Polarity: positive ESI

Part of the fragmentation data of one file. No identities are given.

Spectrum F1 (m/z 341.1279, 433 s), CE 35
236.1647; 32.5 / 283.0630; 31.3 / 285.0805; 50.4 / 286.0545; 20.6 / 287.0779; 20.4 / 300.1028; 61.7 / 302.1015; 21.8 / 316.0970; 29.6 / 318.1136; 100.0 / 320.1109; 38.4

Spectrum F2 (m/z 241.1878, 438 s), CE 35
152.0787; 4.4 / 165.0865; 5.2 / 180.1100; 10.5 / 193.1227; 4.3 / 194.1257; 22.9 / 195.1283; 4.8 / 207.1335; 31.5 / 208.1360; 7.0 / 222.1568; 100.0 / 223.1596; 24.3

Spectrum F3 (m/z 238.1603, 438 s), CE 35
89.0612; 12.1 / 165.0712; 6.6 / 179.0855; 79.5 / 180.0905; 9.6 / 194.0997; 12.8 / 207.1168; 100.0 / 208.1236; 17.4 / 238.1626; 13.3

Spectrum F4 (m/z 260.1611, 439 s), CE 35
90.9773; 100.0 / 220.9369; 11.9

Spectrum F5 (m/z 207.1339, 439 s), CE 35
84.9603; 100.0 / 102.9707; 14.0 / 125.9864; 18.0 / 143.9968; 25.0

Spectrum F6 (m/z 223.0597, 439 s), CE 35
72.9387; 13.6 / 87.0448; 18.4 / 113.9640; 100.0 / 131.9742; 30.6 / 141.9586; 51.4 / 153.0547; 24.9 / 159.9691; 82.6 / 182.9875; 10.3

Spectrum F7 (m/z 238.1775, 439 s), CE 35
151.0754; 10.6 / 164.0832; 9.5 / 177.0909; 10.6 / 178.0987; 5.5 / 179.1066; 16.0 / 193.1224; 33.3 / 206.1301; 42.0 / 207.1337; 7.0 / 221.1535; 100.0 / 222.1571; 18.9

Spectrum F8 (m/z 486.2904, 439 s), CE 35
87.0453; 8.1 / 89.0610; 12.5 / 90.9779; 4.5 / 99.0455; 11.7 / 103.0397; 26.6 / 133.0873; 9.7 / 155.1067; 100.0 / 155.1089; 71.5 / 156.1120; 14.4

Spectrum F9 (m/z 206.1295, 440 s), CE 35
84.9603; 100.0 / 102.9706; 17.0 / 120.9810; 4.3 / 125.9864; 17.7 / 143.9968; 30.0 / 162.0073; 4.1 / 177.0910; 5.4 / 206.1302; 5.5

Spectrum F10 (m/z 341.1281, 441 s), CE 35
236.1644; 36.0 / 270.0553; 23.7 / 283.0624; 32.1 / 285.0807; 51.4 / 300.1027; 70.2 / 302.1008; 29.1 / 316.0963; 24.9 / 318.1134; 100.0 / 319.1154; 21.4 / 320.1111; 35.6

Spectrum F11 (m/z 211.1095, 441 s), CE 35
84.9603; 100.0 / 85.9646; 12.0 / 86.9573; 17.3 / 88.0773; 10.7 / 88.9532; 86.0 / 102.9707; 18.2 / 106.9648; 12.0 / 125.9863; 13.1 / 143.9970; 17.8 / 147.9917; 17.5

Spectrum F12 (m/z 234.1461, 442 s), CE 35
101.0603; 97.4 / 152.9493; 55.8 / 155.0717; 27.8 / 170.9602; 100.0 / 173.0836; 53.0 / 217.1077; 79.7

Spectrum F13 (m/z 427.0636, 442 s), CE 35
109.0452; 46.1 / 199.0522; 40.4 / 322.1004; 46.5 / 353.9753; 41.5 / 368.9990; 52.4 / 371.0049; 32.6 / 384.0222; 36.0 / 386.0382; 100.0 / 388.0359; 74.9 / 402.0332; 39.7

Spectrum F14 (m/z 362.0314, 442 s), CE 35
92.1169; 31.1 / 360.0350; 40.1 / 362.0326; 100.0

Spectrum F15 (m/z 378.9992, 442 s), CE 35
168.0209; 29.3 / 227.0494; 46.8 / 229.0464; 14.0 / 262.0182; 59.1 / 264.0152; 52.4 / 280.0287; 100.0 / 281.0320; 20.9 / 282.0258; 94.2 / 337.0502; 32.5 / 339.0473; 33.8

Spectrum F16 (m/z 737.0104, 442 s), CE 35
290.0174; 11.3 / 357.9449; 27.8 / 359.9557; 24.3 / 361.9602; 27.1 / 398.9723; 85.6 / 399.9828; 18.3 / 400.9698; 100.0 / 401.9769; 7.9 / 402.9742; 13.5

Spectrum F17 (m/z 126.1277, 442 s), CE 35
81.0714; 16.6 / 84.9611; 13.1 / 106.0661; 5.7 / 124.0778; 19.8 / 124.0886; 68.3 / 126.1279; 100.0

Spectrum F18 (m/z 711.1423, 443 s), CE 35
199.0519; 34.4 / 322.1003; 44.2 / 355.9729; 27.9 / 368.9984; 34.1 / 370.9962; 38.1 / 384.0217; 29.0 / 386.0378; 84.0 / 388.0359; 100.0 / 402.0316; 28.6 / 404.0427; 31.2

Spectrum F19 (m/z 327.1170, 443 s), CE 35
109.0451; 32.0 / 164.0831; 9.8 / 186.0253; 50.6 / 187.0289; 6.8 / 199.0517; 9.4 / 200.0553; 14.4 / 201.0487; 100.0 / 202.0522; 14.4 / 325.1189; 9.7 / 327.1162; 11.2

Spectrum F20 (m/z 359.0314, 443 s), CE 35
358.9910; 3.8 / 359.0323; 100.0

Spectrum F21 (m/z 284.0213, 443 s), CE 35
92.1173; 38.3 / 127.0140; 32.5 / 170.0202; 44.5 / 227.0495; 54.5 / 229.0468; 100.0 / 230.0529; 39.2 / 264.0157; 95.9 / 265.0230; 44.6 / 266.0168; 42.8 / 282.0252; 94.6

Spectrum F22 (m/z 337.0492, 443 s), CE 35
138.9944; 12.6 / 168.0210; 30.9 / 227.0494; 51.2 / 262.0183; 76.8 / 263.0216; 13.1 / 264.0150; 36.3 / 280.0288; 100.0 / 281.0318; 19.8 / 282.0257; 58.4 / 337.0496; 16.1

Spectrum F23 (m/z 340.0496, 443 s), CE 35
168.0210; 12.9 / 170.0180; 17.3 / 227.0495; 20.7 / 229.0465; 28.7 / 264.0154; 66.7 / 265.0188; 11.9 / 266.0172; 13.9 / 282.0260; 100.0 / 283.0294; 19.0 / 284.0231; 27.6

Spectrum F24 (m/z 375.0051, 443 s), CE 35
92.1185; 100.0

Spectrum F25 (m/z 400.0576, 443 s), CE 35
358.9908; 4.5 / 359.0321; 100.0 / 360.0354; 20.8 / 361.0292; 58.3

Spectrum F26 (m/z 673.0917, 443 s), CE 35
168.0210; 9.1 / 227.0493; 13.6 / 262.0183; 40.6 / 264.0147; 9.2 / 280.0288; 100.0 / 281.0322; 11.4 / 282.0258; 22.2 / 337.0502; 51.6 / 338.0530; 7.4 / 339.0471; 12.1

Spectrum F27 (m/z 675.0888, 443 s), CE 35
168.0210; 19.5 / 227.0495; 22.5 / 262.0182; 51.2 / 264.0149; 36.2 / 280.0288; 100.0 / 281.0322; 19.5 / 282.0259; 73.6 / 337.0502; 47.1 / 338.0535; 11.6 / 339.0477; 35.9

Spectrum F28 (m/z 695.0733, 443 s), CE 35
358.9906; 4.3 / 359.0321; 100.0 / 360.0353; 14.4 / 361.0293; 22.7

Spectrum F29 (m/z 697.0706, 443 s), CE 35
358.9904; 5.1 / 359.0322; 100.0 / 360.0354; 23.2 / 361.0293; 77.9 / 362.0325; 11.1 / 363.0275; 5.5

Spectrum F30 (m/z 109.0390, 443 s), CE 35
69.0462; 100.0 / 92.1172; 73.7
